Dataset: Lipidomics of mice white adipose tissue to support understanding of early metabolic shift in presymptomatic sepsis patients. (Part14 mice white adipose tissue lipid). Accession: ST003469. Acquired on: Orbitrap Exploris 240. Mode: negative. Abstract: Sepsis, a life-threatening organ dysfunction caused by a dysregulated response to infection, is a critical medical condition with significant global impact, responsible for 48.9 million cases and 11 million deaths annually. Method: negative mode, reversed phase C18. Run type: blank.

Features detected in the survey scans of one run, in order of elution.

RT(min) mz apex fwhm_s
6.62 202.073 3.3e4 5
6.62 227.494 2.5e4 68
6.63 281.950 3.5e4 43
6.63 238.858 3.5e4 13
6.63 293.884 3.4e4 32
6.63 319.889 3.4e4 40
6.63 206.966 3.3e4 5
6.63 291.200 3.0e4 104
6.63 567.256 2.9e4 3
6.64 598.372 4.4e4 7
6.64 809.536 4.0e4 7
6.64 354.913 3.8e4 25
6.64 603.810 3.2e4 23
6.64 381.859 3.0e4 30
6.64 309.174 2.6e4 4
6.65 541.839 3.4e4 72
6.66 609.266 5.0e4 7
6.66 280.825 2.7e4 56
6.67 227.796 3.0e4 13
6.67 454.134 2.6e4 4
6.67 569.846 2.4e4 19
6.67 443.831 2.3e4 5
6.69 279.857 4.2e4 11
6.69 305.900 2.6e4 17
6.71 212.911 4.6e4 9
6.71 748.743 2.3e4 7
6.72 644.787 3.0e4 7
6.72 236.929 2.5e4 5
6.72 208.936 2.4e4 19
6.73 680.757 3.1e4 18
6.73 247.840 2.5e4 8
6.73 712.774 2.3e4 7
6.74 768.790 3.1e4 8
6.74 328.880 2.2e4 21
6.75 236.759 2.4e4 6
6.75 500.141 2.4e4 5
6.75 238.932 2.3e4 5
6.76 566.835 3.5e4 9
6.76 634.761 2.9e4 28
6.77 211.949 2.3e4 14
6.77 223.848 2.2e4 5
6.79 323.885 2.3e4 11
6.79 213.870 2.3e4 6
6.80 486.882 4.7e4 7
6.80 514.832 2.4e4 8
6.80 233.930 2.4e4 17
6.81 576.175 3.6e4 22
6.81 454.135 2.7e4 11
6.81 671.797 2.4e4 10
6.81 238.872 2.2e4 5
6.82 687.774 3.6e4 71
6.82 608.331 3.5e4 34
6.82 520.832 3.0e4 21
6.82 565.282 2.9e4 14
6.82 259.897 2.5e4 15
6.82 204.980 2.2e4 41
6.83 420.068 3.9e4 14
6.83 309.895 2.9e4 31
6.83 426.103 2.4e4 7
6.84 506.133 2.6e4 31
6.84 201.941 2.6e4 7
6.84 693.790 2.4e4 11
6.84 254.924 2.3e4 7
6.85 450.845 2.8e4 21
6.85 635.760 2.6e4 10
6.85 384.875 2.4e4 21
6.85 393.171 2.3e4 12
6.86 628.807 3.5e4 25
6.86 443.831 3.0e4 13
6.86 221.850 2.6e4 21
6.86 419.075 2.2e4 11
6.86 214.783 2.2e4 12
6.87 473.851 4.7e4 94
6.87 312.856 3.6e4 12
6.87 355.855 3.1e4 6
6.87 222.028 2.5e4 7
6.87 609.826 2.4e4 7
6.87 246.965 2.2e4 30
6.89 560.819 3.6e4 21
6.89 204.957 3.0e4 24
6.90 304.903 2.7e4 4
6.90 712.837 2.3e4 4
6.90 258.916 2.2e4 27
6.91 566.834 3.0e4 8
6.91 277.821 2.8e4 22
6.91 203.060 2.8e4 15
6.91 275.879 2.3e4 5
6.92 589.833 2.6e4 12
6.92 361.889 2.3e4 9
6.93 255.770 4.1e4 6
6.93 306.919 2.6e4 5
6.93 436.816 2.5e4 9
6.93 526.850 2.4e4 6
6.94 722.795 3.4e4 50
6.94 525.866 2.8e4 6
6.94 491.830 2.4e4 7
6.95 603.809 3.2e4 74
6.95 706.758 2.2e4 8
6.96 566.774 2.7e4 8
6.96 234.912 2.3e4 17
6.97 544.184 2.9e4 9
6.97 213.870 2.8e4 36
6.97 273.881 2.2e4 6
6.99 768.791 2.9e4 27
6.99 280.905 2.4e4 18
6.99 565.282 2.4e4 7
6.99 214.783 2.2e4 3
7.00 576.799 3.9e4 6
7.00 253.773 3.1e4 21
7.00 362.941 2.7e4 21
7.01 368.889 4.7e4 33
7.01 784.766 2.4e4 8
7.01 437.848 2.4e4 6
7.01 621.788 2.3e4 10
7.02 772.608 3.3e4 9
7.02 222.811 2.4e4 25
7.03 913.598 4.2e4 6
7.04 606.195 5.4e4 11
7.04 448.100 3.4e4 12
7.04 246.853 2.9e4 11
7.04 696.794 2.7e4 9
7.05 918.612 3.4e4 8
7.06 912.595 4.9e4 7
7.06 980.583 3.2e4 7
7.06 247.840 3.2e4 29
7.06 272.959 2.9e4 39
7.06 241.883 2.9e4 27
7.06 631.817 2.8e4 5
7.06 492.831 2.8e4 29
7.06 458.861 2.7e4 11
7.06 454.135 2.7e4 9
7.06 300.004 2.2e4 13
7.07 329.086 2.7e4 4
7.07 411.881 2.6e4 8
7.08 417.078 2.6e4 7
7.08 785.647 2.6e4 5
7.08 243.947 2.2e4 12
7.10 781.631 3.8e4 7
7.10 460.875 2.3e4 20
7.11 389.891 3.1e4 56
7.11 437.848 2.3e4 6
7.12 457.879 3.3e4 13
7.13 309.174 2.7e4 11
7.13 500.141 2.6e4 9
7.15 280.825 2.9e4 15
7.16 320.876 2.5e4 13
7.17 436.816 2.7e4 39
7.17 712.774 2.7e4 11
7.17 212.946 2.3e4 4
7.17 204.957 2.2e4 9
7.17 371.840 2.2e4 4
7.18 566.835 2.9e4 15
7.18 202.073 2.3e4 5
7.19 505.801 4.4e4 17
7.19 443.831 3.1e4 11
7.19 631.818 3.0e4 13
7.19 869.040 2.5e4 5
7.19 774.808 2.5e4 9
7.21 298.156 3.1e4 5
7.21 784.765 3.1e4 7
7.21 680.757 2.7e4 19
7.22 379.156 2.3e4 15
7.22 900.086 2.3e4 5
7.23 868.041 5.1e4 7
7.23 227.796 4.8e4 10
7.23 277.821 3.2e4 24
7.23 366.905 3.1e4 7
7.23 243.947 2.6e4 31
7.23 857.146 2.5e4 7
7.23 612.769 2.3e4 5
7.24 866.043 4.2e4 9
7.24 293.884 3.3e4 13
7.24 898.088 3.0e4 6
7.24 870.038 2.5e4 5
7.24 569.847 2.4e4 7
7.24 437.814 2.3e4 17
7.24 384.875 2.3e4 4
7.25 628.806 2.7e4 13
7.25 572.791 2.3e4 6
7.26 491.829 2.5e4 15
7.26 324.882 2.5e4 9
7.27 439.888 3.3e4 19
7.27 361.889 2.7e4 7
7.27 381.858 2.5e4 6
7.27 208.936 2.4e4 9
7.27 520.832 2.4e4 4
7.27 588.821 2.4e4 13
7.27 479.800 2.2e4 16
7.28 258.916 2.9e4 15
7.29 223.899 4.4e4 4
7.29 206.966 2.5e4 5
7.29 234.158 2.4e4 5
7.31 622.856 2.7e4 22
7.31 326.946 2.5e4 3
7.31 210.884 2.4e4 10
7.32 343.910 3.9e4 38
7.33 573.789 3.7e4 41
7.33 492.831 2.6e4 15
7.34 323.884 2.6e4 19
7.34 690.778 2.3e4 7
7.35 556.815 2.4e4 11
7.35 331.979 2.2e4 13
7.36 457.879 3.2e4 12
7.36 525.866 2.4e4 9
7.37 314.736 2.4e4 9
7.37 238.874 2.3e4 11
7.38 443.831 2.7e4 9
7.38 204.957 2.3e4 9
7.39 430.860 5.1e4 9
7.39 654.808 4.6e4 11
7.39 379.935 3.4e4 24
7.41 253.773 3.1e4 28
7.41 748.744 3.0e4 26
7.42 560.819 4.1e4 21
7.42 686.772 3.2e4 38
7.42 395.908 2.8e4 3
7.42 246.965 2.4e4 3
7.42 631.818 2.3e4 5
7.42 696.793 2.3e4 4
7.43 262.857 3.0e4 32
7.44 517.834 2.2e4 13
7.45 768.791 3.8e4 7
7.45 569.846 3.5e4 21
7.45 223.849 3.0e4 7
7.45 238.858 2.4e4 21
7.45 305.900 2.3e4 27
7.45 780.760 2.3e4 4
7.46 241.883 2.6e4 37
7.47 234.912 2.7e4 5
7.47 619.222 2.4e4 11
7.47 774.808 2.3e4 7
7.48 255.770 5.0e4 22
7.48 257.768 3.8e4 77
7.48 520.832 3.7e4 11
7.48 221.851 2.4e4 33
7.48 462.879 2.3e4 10
7.48 405.864 2.2e4 12
7.49 458.861 3.9e4 15
7.49 617.226 3.8e4 20
7.49 359.871 3.8e4 7
7.49 506.133 2.2e4 13
7.51 280.825 2.5e4 7
7.51 213.871 2.4e4 15
7.52 411.881 2.5e4 62
7.53 238.932 2.3e4 11
7.54 362.940 3.4e4 9
7.54 234.158 2.4e4 13
7.55 298.156 2.7e4 19
7.55 400.783 2.4e4 6
7.56 541.839 3.3e4 62
7.56 306.859 2.2e4 16
7.57 206.966 3.0e4 16
7.57 304.940 2.4e4 39
7.57 441.891 2.4e4 13
7.57 436.876 2.3e4 7
7.57 203.060 2.2e4 15
7.58 566.774 2.6e4 14
7.59 281.950 2.9e4 21
7.59 233.930 2.6e4 12
7.61 912.031 5.1e4 13
7.61 635.760 3.7e4 19
7.61 514.893 3.2e4 112
7.62 903.999 2.9e4 9
7.62 686.771 2.8e4 8
7.62 443.831 2.6e4 13
7.63 915.030 3.6e4 13
7.63 227.495 2.7e4 14
7.63 565.281 2.2e4 9
7.63 716.778 2.2e4 7
7.64 608.192 5.2e4 5
7.64 420.068 3.3e4 29
7.64 381.859 3.1e4 11
7.64 331.979 2.7e4 17
7.64 212.929 2.3e4 7
7.65 913.032 3.8e4 14
7.65 253.772 3.3e4 33
7.66 495.845 4.5e4 28
7.66 492.831 3.1e4 7
7.66 916.027 3.0e4 13
7.66 680.756 2.9e4 7
7.66 384.875 2.5e4 17
7.66 500.141 2.4e4 5
7.66 479.799 2.4e4 8
7.67 588.820 3.5e4 27
7.67 500.845 2.3e4 8
7.68 450.844 2.6e4 34
7.69 258.916 2.9e4 37
7.71 458.861 3.6e4 40
7.71 278.828 3.4e4 21
7.71 238.858 2.6e4 19
7.71 492.898 2.5e4 13
7.72 238.871 3.1e4 5
7.73 307.856 3.6e4 30
7.73 774.808 2.7e4 16
7.74 439.888 3.4e4 36
7.74 250.981 2.8e4 6
7.75 631.818 3.1e4 6
7.75 309.895 2.6e4 19
7.75 262.857 2.5e4 20
7.75 229.881 2.2e4 9
7.76 443.831 2.5e4 19
7.77 400.783 2.4e4 8
7.78 644.787 3.4e4 35
7.78 304.940 3.0e4 7
7.78 526.849 2.7e4 4
7.78 504.803 2.2e4 12
7.79 722.795 3.6e4 24
7.79 236.759 2.8e4 76
7.80 622.857 3.1e4 34
7.80 306.919 3.1e4 26
7.82 466.161 2.5e4 17
7.82 696.793 2.4e4 9
7.82 323.884 2.2e4 4
7.83 712.774 3.2e4 20
7.83 208.937 2.5e4 15
7.84 446.846 3.9e4 23
7.84 625.803 3.3e4 81
7.85 680.757 2.8e4 15
7.85 227.494 2.3e4 12
7.86 768.791 3.3e4 37
7.86 304.903 2.9e4 4
7.86 299.919 2.4e4 13
7.86 272.959 2.4e4 24
7.86 656.808 2.3e4 16
7.87 308.935 2.5e4 3
7.88 305.900 2.5e4 17
7.89 520.832 3.1e4 14
7.89 508.815 2.3e4 3
7.90 566.836 3.2e4 13
7.90 309.174 2.8e4 24
7.90 243.947 2.3e4 12
7.94 316.948 2.9e4 53
7.94 229.881 2.5e4 9
7.94 227.931 2.3e4 9
7.96 395.909 3.0e4 41
7.96 491.829 2.3e4 23
7.97 254.917 2.4e4 7
7.98 305.216 2.8e4 14
7.98 637.767 2.6e4 13
7.99 225.799 5.6e4 9
7.99 389.891 3.0e4 20
7.99 342.825 2.9e4 33
7.99 234.912 2.3e4 22
7.99 223.848 2.2e4 9
8.00 576.803 3.5e4 9
8.00 204.940 2.3e4 14
8.01 551.800 3.4e4 88
8.01 362.941 2.6e4 9
8.03 666.060 2.7e4 20
8.03 324.882 2.5e4 10
8.03 564.830 2.5e4 7
8.04 354.913 3.1e4 13
8.04 381.858 2.7e4 20
8.05 280.825 2.5e4 25
8.05 299.919 2.3e4 9
8.06 437.849 2.5e4 8
8.06 454.135 2.2e4 9
8.07 566.835 3.4e4 22
8.07 1068.068 3.4e4 5
8.07 227.492 2.2e4 14
8.08 554.869 4.6e4 17
8.09 251.787 2.8e4 6
8.09 306.859 2.6e4 8
8.09 210.884 2.5e4 18
8.09 520.832 2.3e4 16
8.10 227.796 3.0e4 11
8.10 1050.151 2.9e4 8
8.11 1070.066 3.0e4 5
8.11 1052.154 2.6e4 8
8.13 514.834 2.4e4 6
8.13 241.882 2.3e4 7
8.14 313.078 4.7e4 17
8.14 204.980 2.5e4 10
8.15 293.884 3.4e4 5
8.15 462.879 2.7e4 11
8.15 1051.153 2.6e4 9
8.15 712.775 2.6e4 10
8.16 277.821 3.0e4 54
8.16 316.948 3.0e4 4
8.17 617.226 4.2e4 80
8.17 213.871 4.0e4 14
8.17 565.281 3.2e4 15
8.17 308.936 2.4e4 9
8.17 247.983 2.3e4 12
8.18 273.918 4.3e4 20
8.18 342.007 2.6e4 10
8.18 620.219 2.4e4 5
8.18 857.559 2.3e4 5
8.19 505.137 4.2e4 24
8.19 635.760 3.9e4 12
8.19 437.814 2.8e4 9
8.19 281.854 2.3e4 4
8.20 250.145 3.9e4 19
8.20 379.936 3.5e4 30
8.20 240.855 3.0e4 5
8.20 636.280 2.9e4 22
8.20 393.172 2.8e4 31
8.20 223.847 2.7e4 6
8.20 320.934 2.4e4 9
8.21 285.853 5.0e4 17
